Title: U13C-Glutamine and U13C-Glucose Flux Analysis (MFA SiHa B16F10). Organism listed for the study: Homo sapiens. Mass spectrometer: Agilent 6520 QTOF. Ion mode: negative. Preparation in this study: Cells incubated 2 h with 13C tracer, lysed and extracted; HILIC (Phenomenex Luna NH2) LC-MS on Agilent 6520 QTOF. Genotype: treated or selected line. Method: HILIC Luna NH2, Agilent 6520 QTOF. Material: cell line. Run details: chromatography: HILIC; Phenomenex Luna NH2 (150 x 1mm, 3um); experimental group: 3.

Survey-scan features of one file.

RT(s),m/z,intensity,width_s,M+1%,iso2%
141,421.316,1.2e3,8,-,-
141,344.317,1.2e3,9,-,-
141,281.106,1.2e3,7,-,-
142,341.305,3.2e3,18,25,-
142,402.328,1.7e3,23,-,-
143,405.303,2.7e3,21,-,-
144,447.189,1.6e3,16,-,-
145,152.930,1.3e3,24,-,-
146,343.320,2.9e3,17,-,-
146,461.350,2.0e3,9,-,-
146,451.342,1.6e3,8,-,-
146,345.283,1.5e3,21,-,-
146,404.328,1.3e3,13,-,-
147,150.933,1.7e3,15,-,-
147,677.547,1.6e3,15,68,77
147,445.356,1.4e3,10,-,-
147,336.326,1.3e3,7,-,-
148,403.337,2.8e3,22,-,-
148,240.059,1.7e3,6,-,-
148,329.287,1.6e3,19,-,-
149,684.597,1.6e3,20,54,77
149,91.024,1.5e3,15,-,-
150,599.232,4.4e3,21,52,31
150,551.343,3.6e3,10,-,-
150,297.048,2.4e3,8,-,-
150,701.585,2.0e3,18,-,-
150,479.171,1.7e3,11,-,-
150,617.480,1.6e3,11,49,-
150,473.378,1.5e3,10,-,-
150,533.386,1.4e3,10,-,-
151,441.133,3.5e3,26,39,57
151,641.572,2.9e3,13,60,-
151,259.111,2.3e3,62,-,-
151,152.001,1.9e3,13,-,-
151,479.177,1.9e3,18,41,-
151,359.125,1.7e3,17,-,-
152,93.035,4.4e3,13,-,-
152,149.008,2.6e3,11,-,-
152,212.079,2.2e3,13,-,-
152,151.060,2.0e3,39,-,-
